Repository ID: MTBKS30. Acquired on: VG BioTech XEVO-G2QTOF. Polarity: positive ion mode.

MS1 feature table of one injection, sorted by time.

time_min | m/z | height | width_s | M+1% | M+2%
5.59 | 609.155 | 3.8e2 | 12 | - | -
5.59 | 524.262 | 2.3e2 | 4 | - | -
5.59 | 765.122 | 1.5e2 | 9 | - | -
5.60 | 764.139 | 1.9e2 | 10 | - | -
5.60 | 157.122 | 1.9e2 | 6 | - | -
5.60 | 465.183 | 1.2e2 | 7 | - | -
5.60 | 190.963 | 1.1e2 | 4 | - | -
5.61 | 765.155 | 1.1e2 | 2 | - | -
5.61 | 239.164 | 1.4e2 | 3 | - | -
5.62 | 454.263 | 1.8e2 | 5 | - | -
5.62 | 181.125 | 1.2e2 | 4 | - | -
5.63 | 666.199 | 2.3e2 | 2 | - | -
5.63 | 465.201 | 2.2e2 | 3 | - | -
5.63 | 454.276 | 1.2e2 | 3 | - | -
5.63 | 609.170 | 2.2e2 | 1 | - | -
5.63 | 475.198 | 1.8e2 | 2 | - | -
5.63 | 183.140 | 1.3e2 | 3 | - | -
5.64 | 579.180 | 2.9e2 | 3 | - | -
5.64 | 130.966 | 2.0e2 | 5 | - | -
5.64 | 639.201 | 1.2e2 | 2 | - | -
5.64 | 512.203 | 1.4e2 | 2 | - | -
5.65 | 128.951 | 1.8e2 | 1 | - | -
5.65 | 1290.479 | 1.5e2 | 4 | - | -
5.65 | 513.208 | 1.4e2 | 7 | - | -
5.65 | 361.293 | 1.4e2 | 3 | - | -
5.65 | 648.277 | 1.2e2 | 3 | - | -
5.65 | 565.221 | 1.1e2 | 2 | - | -
5.66 | 186.956 | 1.9e2 | 5 | - | -
5.66 | 1289.150 | 1.8e2 | 3 | - | -
5.66 | 188.204 | 1.8e2 | 1 | - | -
5.66 | 967.363 | 1.8e2 | 1 | - | -
5.66 | 967.619 | 1.7e2 | 2 | 82 | -
5.66 | 102.033 | 1.6e2 | 9 | - | -
5.66 | 171.148 | 1.5e2 | 7 | - | -
5.66 | 188.955 | 1.3e2 | 6 | - | -
5.66 | 523.344 | 1.1e2 | 5 | - | -
5.66 | 646.268 | 2.6e2 | 2 | - | -
5.66 | 113.018 | 1.1e2 | 1 | - | -
5.66 | 591.159 | 1.3e2 | 2 | - | -
5.67 | 343.287 | 3.3e2 | 2 | - | -
5.67 | 967.880 | 2.7e2 | 2 | - | -
5.67 | 1289.522 | 2.1e2 | 1 | - | -
5.67 | 158.001 | 1.6e2 | 8 | - | -
5.67 | 967.639 | 1.6e2 | 2 | - | -
5.67 | 111.520 | 1.4e2 | 7 | - | -
5.67 | 967.400 | 1.2e2 | 3 | - | -
5.67 | 1289.494 | 2.0e2 | 3 | - | -
5.67 | 325.271 | 1.5e2 | 3 | - | -
5.67 | 526.282 | 1.4e2 | 2 | - | -
5.67 | 609.146 | 1.3e2 | 4 | - | -
5.67 | 147.932 | 1.2e2 | 2 | - | -
5.67 | 289.255 | 1.1e2 | 2 | - | -
5.68 | 307.264 | 3.6e2 | 3 | - | -
5.68 | 625.149 | 3.4e2 | 4 | - | -
5.68 | 157.122 | 1.8e2 | 7 | - | -
5.68 | 183.135 | 1.2e2 | 2 | - | -
5.68 | 1290.849 | 1.3e2 | 3 | - | -
5.68 | 128.949 | 1.3e2 | 4 | - | -
5.68 | 169.978 | 1.3e2 | 3 | - | -
5.69 | 512.209 | 2.6e2 | 4 | - | -
5.69 | 188.958 | 1.2e2 | 4 | - | -
5.70 | 557.203 | 3.0e2 | 1 | - | -
5.70 | 565.146 | 2.9e2 | 6 | - | -
5.70 | 355.106 | 1.7e2 | 5 | - | -
5.70 | 595.161 | 1.6e2 | 4 | - | -
5.70 | 567.232 | 1.6e2 | 5 | - | -
5.70 | 153.127 | 2.3e2 | 4 | - | -
5.70 | 142.123 | 1.4e2 | 6 | - | -
5.70 | 607.142 | 1.3e2 | 4 | - | -
5.73 | 544.227 | 3.7e2 | 4 | - | -
5.73 | 130.967 | 2.3e2 | 5 | - | -
5.73 | 492.168 | 1.7e2 | 4 | - | -
5.73 | 171.991 | 1.6e2 | 6 | - | -
5.73 | 169.124 | 1.2e2 | 4 | - | -
5.74 | 595.189 | 2.4e2 | 5 | - | -
5.74 | 190.957 | 1.3e2 | 4 | - | -
5.75 | 549.221 | 3.3e2 | 5 | 35 | -
5.75 | 530.202 | 3.1e2 | 2 | - | -
5.75 | 495.205 | 1.6e2 | 2 | - | -
5.75 | 195.136 | 1.3e2 | 5 | - | -
5.75 | 548.208 | 1.7e2 | 4 | - | -
5.75 | 567.182 | 1.4e2 | 2 | - | -
5.76 | 128.952 | 1.7e2 | 6 | - | -
5.76 | 547.205 | 3.5e2 | 5 | - | -
5.76 | 90.506 | 1.5e2 | 5 | - | -
5.77 | 606.235 | 2.3e2 | 3 | - | -
5.77 | 395.335 | 2.2e2 | 3 | - | -
5.77 | 504.221 | 2.2e2 | 2 | - | -
5.77 | 153.128 | 1.9e2 | 2 | - | -
5.77 | 183.136 | 1.2e2 | 2 | - | -
5.78 | 691.221 | 3.3e2 | 4 | - | -
5.78 | 223.988 | 1.1e2 | 10 | - | -
5.78 | 418.374 | 1.1e2 | 4 | - | -
5.78 | 599.192 | 3.7e2 | 4 | 31 | -
5.78 | 527.200 | 3.6e2 | 4 | - | -
5.78 | 505.207 | 1.4e2 | 2 | - | -
5.78 | 531.211 | 1.4e2 | 1 | - | -
5.78 | 625.173 | 1.3e2 | 3 | - | -
5.78 | 110.019 | 2.4e2 | 2 | - | -
5.79 | 139.111 | 2.0e2 | 4 | - | -
5.79 | 169.086 | 1.8e2 | 9 | - | -
5.79 | 635.167 | 1.1e2 | 2 | - | -
5.80 | 649.396 | 2.0e2 | 10 | - | -
5.80 | 355.107 | 1.2e2 | 9 | - | -
5.80 | 188.959 | 1.2e2 | 10 | - | -
5.81 | 449.237 | 2.1e2 | 4 | - | -
5.81 | 749.143 | 2.0e2 | 8 | - | -
5.82 | 747.135 | 3.6e2 | 11 | - | -
5.82 | 749.120 | 2.6e2 | 10 | - | -
5.84 | 704.107 | 1.4e2 | 9 | - | -
5.84 | 552.227 | 1.4e2 | 8 | - | -
5.84 | 211.131 | 1.2e2 | 8 | - | -
5.89 | 493.187 | 2.4e2 | 8 | - | -
5.89 | 528.193 | 1.4e2 | 7 | - | -
5.89 | 460.176 | 1.1e2 | 7 | - | -
5.90 | 916.428 | 2.0e2 | 4 | - | -
5.90 | 748.134 | 1.9e2 | 9 | - | -
5.90 | 209.155 | 1.3e2 | 16 | - | -
5.92 | 729.163 | 1.7e2 | 4 | - | -
5.92 | 609.102 | 1.6e2 | 10 | - | -
5.92 | 295.226 | 1.2e2 | 16 | - | -
5.94 | 565.202 | 2.8e2 | 6 | - | -
5.94 | 746.130 | 1.3e2 | 10 | - | -
5.95 | 643.381 | 3.7e2 | 5 | - | -
5.96 | 565.188 | 2.9e2 | 2 | - | -
5.96 | 318.679 | 2.1e2 | 4 | - | -
5.96 | 909.434 | 1.8e2 | 3 | - | -
5.96 | 600.309 | 1.4e2 | 5 | - | -
5.96 | 527.190 | 1.2e2 | 5 | - | -
5.96 | 567.213 | 1.1e2 | 13 | - | -
5.97 | 662.262 | 3.1e2 | 7 | - | -
5.97 | 528.225 | 1.7e2 | 3 | - | -
5.98 | 449.100 | 1.4e2 | 12 | - | -
5.98 | 165.127 | 1.1e2 | 3 | - | -
5.99 | 662.252 | 1.8e2 | 5 | - | -
6.01 | 153.127 | 2.2e2 | 7 | - | -
6.01 | 139.114 | 1.8e2 | 7 | - | -
6.01 | 777.367 | 1.3e2 | 6 | - | -
6.02 | 573.250 | 1.5e2 | 6 | - | -
6.03 | 566.145 | 2.1e2 | 3 | 46 | -
6.03 | 171.990 | 1.6e2 | 5 | - | -
6.03 | 570.221 | 1.2e2 | 4 | - | -
6.04 | 169.978 | 2.3e2 | 7 | - | -
6.04 | 303.564 | 1.2e2 | 2 | - | -
6.05 | 295.232 | 1.8e2 | 6 | - | -
6.05 | 566.156 | 1.9e2 | 2 | - | -
6.05 | 573.261 | 1.7e2 | 3 | - | -
6.05 | 112.022 | 1.1e2 | 3 | - | -
6.06 | 184.987 | 2.1e2 | 1 | - | -
6.07 | 211.134 | 4.1e2 | 3 | - | -
6.07 | 186.956 | 2.4e2 | 13 | - | -
6.07 | 777.377 | 1.7e2 | 2 | - | -
6.07 | 183.138 | 1.1e2 | 2 | - | -
6.07 | 565.139 | 3.0e2 | 1 | - | -
6.07 | 163.039 | 4.0e2 | 3 | - | -
6.07 | 128.949 | 2.2e2 | 4 | - | -
6.07 | 147.928 | 1.5e2 | 4 | - | -
6.07 | 193.127 | 1.4e2 | 2 | - | -
6.08 | 572.246 | 2.4e2 | 1 | - | -
6.08 | 265.181 | 1.3e2 | 2 | - | -
6.08 | 225.150 | 1.4e2 | 1 | - | -
6.08 | 1082.598 | 1.1e2 | 1 | - | -
6.08 | 340.158 | 2.0e2 | 2 | - | -
6.08 | 149.930 | 1.5e2 | 2 | - | -
6.08 | 188.955 | 1.2e2 | 3 | - | -
6.08 | 441.308 | 1.1e2 | 1 | - | -
6.09 | 777.392 | 2.1e2 | 1 | - | -
6.09 | 622.196 | 1.3e2 | 1 | - | -
6.09 | 154.995 | 1.2e2 | 1 | - | -
6.09 | 182.982 | 1.2e2 | 2 | - | -
6.09 | 456.283 | 1.5e2 | 1 | - | -
6.09 | 610.176 | 1.6e2 | 2 | - | -
6.09 | 182.964 | 1.5e2 | 2 | - | -
6.09 | 102.033 | 1.4e2 | 3 | - | -
6.10 | 389.188 | 3.8e2 | 6 | - | -
6.10 | 777.366 | 3.0e2 | 2 | - | -
6.10 | 483.211 | 2.6e2 | 1 | - | -
6.10 | 509.171 | 2.0e2 | 1 | - | -
6.10 | 503.213 | 2.0e2 | 3 | - | -
6.10 | 169.124 | 1.8e2 | 1 | - | -
6.10 | 483.200 | 2.8e2 | 4 | - | -
6.10 | 190.957 | 1.2e2 | 2 | - | -
6.11 | 623.212 | 4.1e2 | 2 | - | -
6.11 | 169.978 | 3.9e2 | 3 | - | -
6.11 | 368.186 | 1.5e2 | 1 | - | -
6.11 | 89.506 | 1.3e2 | 3 | - | -
6.12 | 139.987 | 1.7e2 | 3 | - | -
6.12 | 133.100 | 1.4e2 | 1 | - | -
6.12 | 778.384 | 1.6e2 | 2 | - | -
6.12 | 1082.738 | 1.4e2 | 1 | - | -
6.12 | 90.506 | 1.8e2 | 5 | - | -
6.12 | 199.986 | 1.3e2 | 2 | - | -
6.12 | 389.693 | 2.2e2 | 2 | - | -
6.12 | 624.206 | 2.1e2 | 3 | - | -
6.12 | 295.223 | 1.6e2 | 1 | - | -
6.13 | 171.148 | 1.7e2 | 4 | - | -
6.13 | 777.382 | 3.1e2 | 2 | - | -
6.13 | 171.993 | 2.1e2 | 2 | - | -
6.13 | 483.238 | 2.0e2 | 3 | - | -
6.13 | 497.238 | 1.6e2 | 1 | - | -
6.13 | 110.020 | 3.5e2 | 2 | - | -
6.13 | 111.523 | 2.0e2 | 2 | - | -
6.13 | 195.994 | 1.4e2 | 3 | - | -
6.13 | 113.017 | 1.3e2 | 1 | - | -
6.13 | 390.195 | 1.2e2 | 1 | - | -
6.14 | 147.930 | 1.6e2 | 4 | - | -
6.14 | 634.314 | 2.0e2 | 2 | - | -
6.14 | 553.189 | 2.4e2 | 1 | - | -
6.14 | 191.163 | 1.5e2 | 1 | - | -
6.15 | 609.176 | 2.8e2 | 4 | - | -
6.15 | 184.986 | 2.4e2 | 5 | - | -
6.15 | 532.253 | 3.8e2 | 4 | - | -
6.15 | 497.221 | 3.8e2 | 3 | - | -
6.15 | 560.293 | 3.4e2 | 1 | 27 | -
6.15 | 128.953 | 1.8e2 | 3 | - | -
6.15 | 509.180 | 1.6e2 | 3 | - | -
6.15 | 182.988 | 1.3e2 | 2 | - | -
6.15 | 532.262 | 3.5e2 | 3 | 39 | -
6.15 | 142.124 | 1.4e2 | 2 | - | -
6.16 | 553.184 | 3.8e2 | 3 | - | -
6.16 | 515.227 | 2.2e2 | 2 | - | -
6.16 | 149.929 | 1.2e2 | 3 | - | -
6.18 | 560.286 | 3.0e2 | 3 | - | -
6.18 | 459.317 | 1.9e2 | 3 | - | -
6.19 | 142.121 | 1.6e2 | 1 | - | -
6.19 | 459.304 | 1.5e2 | 3 | - | -
6.19 | 634.299 | 2.0e2 | 4 | - | -
6.19 | 130.009 | 1.2e2 | 2 | - | -
6.19 | 546.246 | 1.2e2 | 3 | - | -
6.19 | 169.975 | 2.1e2 | 1 | - | -
6.19 | 158.001 | 1.8e2 | 5 | - | -
6.19 | 423.293 | 1.3e2 | 1 | - | -
6.19 | 400.341 | 1.2e2 | 2 | - | -
6.20 | 169.121 | 2.4e2 | 2 | - | -
6.20 | 515.236 | 2.1e2 | 2 | - | -
6.20 | 223.985 | 1.2e2 | 1 | - | -
6.20 | 244.192 | 2.6e2 | 2 | - | -
6.20 | 497.205 | 1.7e2 | 1 | - | -
6.20 | 610.171 | 1.4e2 | 1 | - | -
6.20 | 515.225 | 1.9e2 | 3 | - | -
6.20 | 227.177 | 1.9e2 | 1 | - | -
6.20 | 441.301 | 1.5e2 | 1 | - | -
6.20 | 567.163 | 1.3e2 | 3 | - | -
6.20 | 620.318 | 1.1e2 | 1 | - | -
6.21 | 90.504 | 2.5e2 | 2 | - | -
6.21 | 156.990 | 1.8e2 | 4 | - | -
6.21 | 169.124 | 1.6e2 | 2 | - | -
6.21 | 623.208 | 1.4e2 | 2 | - | -
6.21 | 171.990 | 1.9e2 | 1 | - | -
6.21 | 493.195 | 1.6e2 | 2 | - | -
6.21 | 609.160 | 3.8e2 | 2 | - | -
6.21 | 546.226 | 1.4e2 | 3 | - | -
6.22 | 186.956 | 1.9e2 | 2 | - | -
6.22 | 355.108 | 1.6e2 | 2 | - | -
6.22 | 142.121 | 1.3e2 | 2 | - | -
6.22 | 188.953 | 1.6e2 | 2 | - | -
6.22 | 546.235 | 1.4e2 | 2 | - | -
6.22 | 169.978 | 2.6e2 | 1 | - | -
6.23 | 295.228 | 1.8e2 | 3 | - | -
6.23 | 541.210 | 1.7e2 | 2 | - | -
6.23 | 401.363 | 1.4e2 | 3 | - | -
6.23 | 542.211 | 1.2e2 | 2 | - | -
6.23 | 128.950 | 2.0e2 | 3 | - | -
6.23 | 441.299 | 1.3e2 | 3 | - | -
6.24 | 169.971 | 1.9e2 | 1 | - | -
6.24 | 541.199 | 1.8e2 | 1 | - | -
6.25 | 130.966 | 2.4e2 | 2 | - | -
6.25 | 169.981 | 1.2e2 | 1 | - | -
6.26 | 712.177 | 2.3e2 | 2 | - | -
6.26 | 634.298 | 1.8e2 | 1 | - | -
6.27 | 147.929 | 1.2e2 | 2 | - | -
6.27 | 691.242 | 1.5e2 | 4 | - | -
6.27 | 186.962 | 1.1e2 | 2 | - | -
6.28 | 169.122 | 2.2e2 | 1 | - | -
6.28 | 171.138 | 1.5e2 | 2 | - | -
6.28 | 158.002 | 1.4e2 | 7 | - | -
6.28 | 816.416 | 1.5e2 | 3 | - | -
6.29 | 400.354 | 2.5e2 | 2 | - | -
6.29 | 186.952 | 1.9e2 | 3 | - | -
6.29 | 355.098 | 1.7e2 | 2 | - | -
6.29 | 184.979 | 1.5e2 | 2 | - | -
6.29 | 90.503 | 1.4e2 | 2 | - | -
6.29 | 142.125 | 1.3e2 | 2 | - | -
6.29 | 595.184 | 1.2e2 | 2 | - | -
6.29 | 90.508 | 2.2e2 | 1 | - | -
6.29 | 133.102 | 1.6e2 | 1 | - | -
6.29 | 109.102 | 1.4e2 | 1 | - | -
6.29 | 102.033 | 1.3e2 | 2 | - | -
6.29 | 130.052 | 1.3e2 | 2 | - | -
6.30 | 708.353 | 3.4e2 | 3 | - | -
6.30 | 830.386 | 1.3e2 | 2 | - | -
6.30 | 709.380 | 1.8e2 | 2 | - | -
6.30 | 113.015 | 1.4e2 | 2 | - | -
6.30 | 171.146 | 1.3e2 | 2 | - | -
6.31 | 195.991 | 1.2e2 | 3 | - | -
6.32 | 449.110 | 1.9e2 | 1 | - | -
6.32 | 400.358 | 1.2e2 | 4 | - | -
6.32 | 549.173 | 1.6e2 | 3 | - | -
6.32 | 130.046 | 1.5e2 | 4 | - | -
6.32 | 570.235 | 1.2e2 | 4 | - | -
6.33 | 573.239 | 2.0e2 | 4 | - | -
6.33 | 169.121 | 1.4e2 | 3 | - | -
6.33 | 219.178 | 1.4e2 | 3 | - | -
6.33 | 566.146 | 1.2e2 | 3 | - | -
6.33 | 188.960 | 1.2e2 | 3 | - | -
6.34 | 754.383 | 1.8e2 | 4 | - | -
6.34 | 142.122 | 1.6e2 | 3 | - | -
6.34 | 186.980 | 1.3e2 | 6 | - | -
6.36 | 295.226 | 2.8e2 | 6 | - | -
6.36 | 199.986 | 1.6e2 | 4 | - | -
6.36 | 190.956 | 1.5e2 | 6 | - | -
6.37 | 609.156 | 1.6e2 | 4 | - | -
6.37 | 182.963 | 1.5e2 | 4 | - | -
6.38 | 293.212 | 3.1e2 | 3 | - | -
6.38 | 110.019 | 4.1e2 | 2 | - | -
6.38 | 155.106 | 2.9e2 | 2 | - | -
6.38 | 139.986 | 1.5e2 | 6 | - | -
6.38 | 294.212 | 1.2e2 | 1 | - | -
6.39 | 184.986 | 3.3e2 | 3 | - | -
6.39 | 153.129 | 2.6e2 | 2 | - | -
6.39 | 609.170 | 2.3e2 | 4 | - | -
6.39 | 171.145 | 1.8e2 | 2 | - | -
6.39 | 188.955 | 1.3e2 | 3 | - | -
6.39 | 197.153 | 2.4e2 | 2 | - | -
6.39 | 593.214 | 2.2e2 | 2 | - | -
6.39 | 500.255 | 2.1e2 | 1 | - | -
6.39 | 171.137 | 1.6e2 | 2 | - | -
6.39 | 154.988 | 1.6e2 | 1 | - | -
6.39 | 141.984 | 1.5e2 | 2 | - | -
6.40 | 544.293 | 3.7e2 | 1 | 49 | -
6.40 | 516.263 | 3.4e2 | 1 | - | -
6.40 | 142.123 | 2.4e2 | 2 | - | -
6.40 | 521.187 | 2.2e2 | 2 | - | -
6.40 | 522.193 | 1.3e2 | 1 | - | -
6.40 | 511.190 | 2.6e2 | 2 | - | -
6.40 | 509.172 | 1.9e2 | 1 | - | -
6.40 | 109.101 | 1.6e2 | 2 | - | -
6.40 | 529.208 | 3.2e2 | 3 | - | -
6.40 | 500.265 | 2.7e2 | 1 | 47 | -
6.40 | 499.230 | 2.1e2 | 3 | - | -
6.40 | 593.204 | 1.6e2 | 2 | - | -
6.41 | 481.221 | 3.3e2 | 2 | 26 | -
6.41 | 528.308 | 2.4e2 | 1 | - | -
6.41 | 579.194 | 1.8e2 | 2 | - | -
6.41 | 459.309 | 1.6e2 | 2 | - | -
6.41 | 566.205 | 1.3e2 | 2 | - | -
6.42 | 511.205 | 2.1e2 | 2 | - | -
6.42 | 742.387 | 1.6e2 | 3 | - | -
6.42 | 565.194 | 1.5e2 | 1 | - | -
6.42 | 182.959 | 1.2e2 | 3 | - | -
6.42 | 293.207 | 2.4e2 | 1 | - | -
6.42 | 521.203 | 1.7e2 | 5 | - | -
6.42 | 199.989 | 1.2e2 | 1 | - | -
6.42 | 190.961 | 1.3e2 | 3 | - | -
6.42 | 529.297 | 1.1e2 | 1 | - | -
6.43 | 153.126 | 3.5e2 | 4 | - | -
6.43 | 580.328 | 2.4e2 | 3 | - | -
6.43 | 223.987 | 1.6e2 | 4 | - | -
6.43 | 295.232 | 1.5e2 | 2 | - | -
6.43 | 130.048 | 1.3e2 | 1 | - | -
6.43 | 544.277 | 1.2e2 | 2 | - | -
6.43 | 674.221 | 3.2e2 | 3 | 68 | -
6.43 | 169.977 | 2.8e2 | 8 | - | -
6.43 | 184.983 | 2.8e2 | 3 | - | -
6.43 | 634.317 | 1.1e2 | 2 | - | -
6.44 | 594.258 | 2.2e2 | 2 | - | -
6.44 | 154.988 | 1.9e2 | 2 | - | -
6.44 | 295.222 | 1.7e2 | 4 | - | -
6.44 | 465.250 | 1.3e2 | 2 | - | -
6.44 | 634.303 | 1.1e2 | 2 | - | -
6.44 | 689.310 | 2.0e2 | 3 | - | -
6.44 | 111.520 | 2.0e2 | 5 | - | -
6.44 | 163.043 | 2.0e2 | 1 | - | -
6.44 | 171.135 | 1.4e2 | 3 | - | -
6.44 | 676.242 | 1.3e2 | 2 | - | -
6.44 | 293.215 | 1.3e2 | 1 | - | -
6.44 | 185.148 | 1.2e2 | 4 | - | -
6.44 | 90.505 | 2.2e2 | 3 | - | -
6.44 | 102.034 | 2.0e2 | 1 | - | -
6.44 | 580.319 | 1.7e2 | 2 | - | -
6.45 | 672.282 | 2.0e2 | 3 | - | -
6.45 | 654.269 | 1.9e2 | 3 | - | -
6.45 | 171.991 | 1.7e2 | 1 | - | -
6.45 | 149.930 | 1.5e2 | 3 | - | -
6.46 | 560.284 | 1.5e2 | 3 | - | -
6.46 | 110.022 | 3.2e2 | 2 | - | -
6.46 | 742.376 | 2.8e2 | 3 | 38 | -
6.46 | 188.959 | 1.7e2 | 2 | - | -
6.46 | 128.947 | 1.7e2 | 2 | - | -
6.46 | 246.153 | 1.7e2 | 2 | - | -
6.46 | 515.234 | 1.6e2 | 1 | - | -
6.47 | 185.151 | 1.2e2 | 6 | - | -
6.47 | 590.223 | 3.7e2 | 4 | 39 | -
6.47 | 246.156 | 1.8e2 | 3 | - | -
6.47 | 554.247 | 1.6e2 | 2 | - | -
6.47 | 127.040 | 1.6e2 | 3 | - | -
6.47 | 130.050 | 1.4e2 | 3 | - | -
6.47 | 186.982 | 1.4e2 | 2 | - | -
6.48 | 673.359 | 2.7e2 | 2 | - | -
6.48 | 199.179 | 1.5e2 | 3 | - | -
